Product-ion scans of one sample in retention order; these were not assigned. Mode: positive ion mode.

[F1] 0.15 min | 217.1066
strong (>30%): 98.976 157.017 217.105
medium (5-30%): 97.989 127.066 155.071 158.012 173.081 175.028 175.986

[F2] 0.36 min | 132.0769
strong (>30%): 86.098 90.053
medium (5-30%): 86.068 132.078

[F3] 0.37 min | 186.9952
strong (>30%): 104.993 112.896
medium (5-30%): 186.996

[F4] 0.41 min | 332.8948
strong (>30%): 136.940 234.917
medium (5-30%): 332.894

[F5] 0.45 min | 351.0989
strong (>30%): 186.995 351.096
medium (5-30%): 104.994 112.894 196.877 253.105 268.827 269.001 269.033 269.126

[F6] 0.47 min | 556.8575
strong (>30%): 136.946 294.870 294.923 376.933 392.904
medium (5-30%): 112.896 176.872 278.961 496.816 520.820

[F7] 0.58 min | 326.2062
strong (>30%): 88.115 291.187 309.223 326.211
medium (5-30%): 145.101 207.106 309.161 309.189

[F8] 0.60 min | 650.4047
strong (>30%): 219.173 415.209
medium (5-30%): 119.085 135.081 432.239 453.165 454.163
weak (<5%): 236.112 437.183

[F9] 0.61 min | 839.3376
strong (>30%): 453.162
medium (5-30%): 425.133 453.206 839.333

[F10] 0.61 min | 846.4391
strong (>30%): 415.208 432.234
medium (5-30%): 119.086 281.138 846.433
weak (<5%): 135.081

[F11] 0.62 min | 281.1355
strong (>30%): 107.087 135.082
medium (5-30%): 69.036 83.051 85.034 91.055 98.976 105.072 129.056 147.064

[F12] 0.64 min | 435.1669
strong (>30%): 119.087 120.092 228.999 417.218 418.218 435.169
medium (5-30%): 135.080 136.088 183.039 283.143

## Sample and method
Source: Homo sapiens
Study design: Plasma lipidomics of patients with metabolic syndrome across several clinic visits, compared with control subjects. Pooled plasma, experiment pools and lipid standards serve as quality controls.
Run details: clinical group: metabolic syndrome; material: plasma; time: visit 4
Data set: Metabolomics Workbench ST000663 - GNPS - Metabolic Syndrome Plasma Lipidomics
